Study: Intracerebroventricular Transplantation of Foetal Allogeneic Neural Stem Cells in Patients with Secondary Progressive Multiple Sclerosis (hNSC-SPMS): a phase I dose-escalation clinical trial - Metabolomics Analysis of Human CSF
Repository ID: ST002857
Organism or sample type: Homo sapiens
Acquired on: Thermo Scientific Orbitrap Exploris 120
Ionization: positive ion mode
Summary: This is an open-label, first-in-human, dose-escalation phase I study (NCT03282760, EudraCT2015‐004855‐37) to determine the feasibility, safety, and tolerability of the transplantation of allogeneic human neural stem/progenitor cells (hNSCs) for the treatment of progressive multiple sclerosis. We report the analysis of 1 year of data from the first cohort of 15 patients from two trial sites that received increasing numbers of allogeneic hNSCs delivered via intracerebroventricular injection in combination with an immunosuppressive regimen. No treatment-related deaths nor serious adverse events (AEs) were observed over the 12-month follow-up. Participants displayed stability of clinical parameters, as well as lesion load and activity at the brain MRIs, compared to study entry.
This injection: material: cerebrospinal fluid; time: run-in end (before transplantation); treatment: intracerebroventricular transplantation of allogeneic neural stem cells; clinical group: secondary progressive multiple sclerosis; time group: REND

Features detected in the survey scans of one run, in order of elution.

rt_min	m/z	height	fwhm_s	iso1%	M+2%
0.35	303.884	2.0e5	27	-	-
0.35	110.522	1.3e5	8	-	-
0.35	275.889	1.3e5	25	-	-
0.37	264.381	4.0e4	12	-	-
0.38	187.960	5.2e4	21	-	-
0.38	128.971	3.9e4	17	-	-
0.38	170.081	4.4e4	25	-	-
0.40	99.014	4.7e5	6	-	-
0.40	75.100	4.0e4	24	-	-
0.41	112.520	5.4e4	2	-	-
0.42	204.967	1.1e5	27	-	-
0.43	117.935	4.1e4	26	-	-
0.46	258.887	4.8e4	23	-	-
0.46	158.003	4.2e5	31	-	-
0.47	270.910	4.5e4	3	-	-
0.48	226.954	4.3e4	2	-	-
0.49	99.014	4.3e5	1	-	-
0.52	110.522	1.1e5	7	-	-
0.53	99.014	4.0e5	3	-	-
0.53	186.993	6.7e4	26	-	-
0.53	174.977	4.5e4	29	-	-
0.53	87.092	5.4e4	27	-	-
0.56	177.967	4.5e4	29	-	-
0.57	99.014	4.4e5	2	-	-
0.57	101.012	6.9e4	2	-	-
0.59	280.063	4.0e5	2	56	-
0.59	91.028	2.9e5	3	-	-
0.59	98.035	2.2e5	3	-	-
0.59	110.542	2.1e5	2	-	-
0.59	92.540	1.2e5	3	-	-
0.59	104.053	1.0e5	2	-	-
0.59	87.534	9.8e4	2	-	-
0.60	103.053	6.5e5	2	-	-
0.60	71.531	6.0e5	2	-	-
0.60	255.939	5.1e5	2	15	-
0.60	167.013	5.1e5	2	-	-
0.60	239.967	4.5e5	2	-	-
0.60	82.039	4.2e5	2	-	-
0.60	99.531	3.9e5	2	-	-
0.60	97.053	3.6e5	2	-	-
0.60	95.546	3.6e5	2	-	-
0.60	218.157	3.4e5	2	39	-
0.60	143.997	3.3e5	2	-	-
0.60	233.618	3.0e5	2	32	-
0.60	317.072	2.6e5	2	-	-
0.60	206.649	2.5e5	1	-	-
0.60	242.623	2.5e5	2	-	-
0.60	317.573	1.9e5	2	-	-
0.60	282.031	1.8e5	2	-	-
0.60	273.949	1.5e5	2	-	-
0.60	424.956	1.5e5	2	-	-
0.60	382.928	1.5e5	2	-	-
0.60	286.019	1.5e5	2	-	-
0.60	262.006	1.4e5	1	-	-
0.60	216.951	1.4e5	2	-	-
0.60	287.959	1.4e5	2	-	-
0.60	227.944	1.4e5	2	-	-
0.60	263.003	1.3e5	2	-	-
0.60	76.039	1.1e5	2	-	-
0.60	99.034	1.1e5	2	-	-
0.60	177.051	1.1e5	2	-	-
0.60	268.948	1.0e5	2	-	-
0.60	231.035	1.0e5	2	-	-
0.60	256.015	1.0e5	2	-	-
0.60	385.876	1.0e5	2	-	-
0.60	78.037	9.8e4	2	-	-
0.60	140.056	9.6e4	2	-	-
0.60	111.558	9.5e4	2	-	-
0.60	216.000	9.2e4	2	-	-
0.60	206.044	9.0e4	1	-	-
0.60	354.082	8.3e4	2	-	-
0.60	390.112	6.0e4	2	-	-
0.60	87.092	5.9e4	3	-	-
0.60	170.041	7.0e5	2	-	-
0.60	218.984	6.6e5	2	-	-
0.60	124.041	6.5e5	2	-	-
0.60	168.051	5.4e5	2	-	-
0.60	261.005	4.5e5	2	-	-
0.60	156.014	3.5e5	2	-	-
0.60	244.997	3.2e5	2	-	-
0.60	118.035	3.0e5	2	-	-
0.60	103.543	3.0e5	2	-	-
0.60	243.054	2.9e5	2	41	-
0.60	257.977	2.5e5	2	-	-
0.60	93.039	2.3e5	2	-	-
0.60	75.032	2.3e5	2	-	-
0.60	103.548	2.2e5	2	-	-
0.60	281.061	2.1e5	2	50	-
0.60	84.011	2.1e5	2	-	-
0.60	80.034	2.0e5	2	-	-
0.60	109.561	2.0e5	2	-	-
0.60	88.023	2.0e5	2	-	-
0.60	128.520	1.9e5	2	-	-
0.60	103.561	1.8e5	2	-	-
0.60	245.995	1.8e5	2	-	-
0.60	195.061	1.6e5	2	-	-
0.60	140.028	1.5e5	2	-	-
0.60	284.080	1.5e5	2	47	-
0.60	77.999	1.4e5	2	-	-
0.60	288.956	1.4e5	2	-	-
0.60	84.960	1.3e5	2	-	-
0.60	90.047	1.3e5	2	-	-
0.60	75.029	1.3e5	2	-	-
0.60	92.541	1.3e5	2	-	-
0.60	471.208	1.3e5	2	-	-
0.60	114.972	1.2e5	2	-	-
0.60	249.926	1.2e5	2	-	-
0.60	260.010	1.1e5	1	-	-
0.60	112.056	1.1e5	2	-	-
0.60	368.156	8.9e4	2	-	-
0.60	184.961	8.7e4	2	-	-
0.60	402.936	7.9e4	2	-	-
0.60	172.039	7.9e4	2	-	-
0.60	73.028	7.2e4	2	-	-
0.60	136.008	6.2e4	2	-	-
0.61	139.527	5.9e5	2	-	-
0.61	284.022	3.4e5	2	-	-
0.61	156.051	3.4e5	2	-	-
0.61	104.542	2.4e5	2	-	-
0.61	220.981	2.3e5	2	-	-
0.61	80.532	2.0e5	2	-	-
0.61	119.014	2.0e5	3	-	-
0.61	182.963	1.9e5	2	-	-
0.61	286.026	1.8e5	2	-	-
0.61	86.993	1.6e5	2	-	-
0.61	164.067	1.6e5	2	-	-
0.61	425.953	1.4e5	2	-	-
0.61	270.031	1.4e5	2	-	-
0.61	269.011	1.2e5	2	-	-
0.61	103.051	1.2e5	2	-	-
0.61	202.971	1.2e5	2	-	-
0.61	242.995	1.1e5	2	-	-
0.61	174.025	1.1e5	2	-	-
0.61	401.940	1.1e5	2	-	-
0.61	149.597	1.0e5	2	-	-
0.61	72.530	1.0e5	1	-	-
0.61	104.034	8.2e4	2	-	-
0.61	449.294	6.7e4	2	-	-
0.61	244.947	5.9e5	2	16	-
0.61	119.086	4.6e5	2	-	-
0.61	97.552	3.9e5	2	-	-
0.61	147.025	3.7e5	2	-	-
0.61	108.073	2.9e5	1	-	-
0.61	309.975	2.6e5	2	-	-
0.61	423.955	2.5e5	2	-	-
0.61	134.045	2.1e5	2	-	-
0.61	219.984	2.0e5	2	-	-
0.61	172.045	1.9e5	2	-	-
0.61	140.526	1.9e5	2	-	-
0.61	107.040	1.8e5	2	-	-
0.61	296.966	1.3e5	2	-	-
0.61	314.104	1.3e5	1	-	-
0.61	318.071	1.2e5	2	-	-
0.61	90.045	1.2e5	2	-	-
0.61	407.102	1.2e5	1	-	-
0.61	239.016	1.1e5	2	-	-
0.61	548.646	9.7e4	1	-	-
0.61	283.026	8.1e4	2	-	-
0.61	366.434	7.6e4	1	-	-
0.61	184.045	7.1e4	2	-	-
0.62	366.100	3.1e5	1	-	-
0.62	325.089	2.5e5	1	-	-
0.62	165.051	2.3e5	2	-	-
0.62	250.960	2.0e5	2	-	-
0.62	400.939	2.0e5	2	-	-
0.62	142.035	1.7e5	2	-	-
0.62	103.039	1.5e5	2	-	-
0.62	244.004	1.5e5	1	-	-
0.62	113.040	1.3e5	2	-	-
0.62	122.537	1.0e5	2	-	-
0.62	224.993	8.6e4	2	-	-
0.62	131.904	7.6e4	2	-	-
0.62	270.946	6.4e4	2	-	-
0.62	286.959	3.5e5	2	-	-
0.62	130.086	2.5e5	1	-	-
0.62	133.097	1.6e5	1	-	-
0.62	310.975	1.1e5	2	-	-
0.62	160.181	8.5e4	2	-	-
0.62	311.972	8.5e4	2	-	-
0.62	404.923	4.3e5	1	-	-
0.63	291.976	4.5e5	1	-	-
0.63	250.950	4.1e5	1	-	-
0.63	472.910	3.4e5	1	-	-
0.63	540.898	2.8e5	1	-	-
0.63	177.996	2.1e5	2	-	-
0.63	608.886	2.1e5	1	-	-
0.63	426.917	1.9e5	2	-	-
0.63	358.930	1.6e5	2	-	-
0.63	293.974	1.1e5	1	-	-
0.63	630.880	7.2e4	1	-	-
0.63	590.887	7.6e5	1	36	31
0.63	714.863	4.6e5	2	65	-
0.63	205.958	4.2e5	2	-	-
0.63	727.864	2.2e5	2	74	-
0.63	795.852	2.2e5	2	51	-
0.63	494.905	1.3e5	1	-	-
0.63	156.042	1.2e5	3	-	-
0.63	806.848	1.0e5	1	-	-
0.63	738.861	8.5e4	2	-	-
0.63	742.838	8.0e4	1	-	-
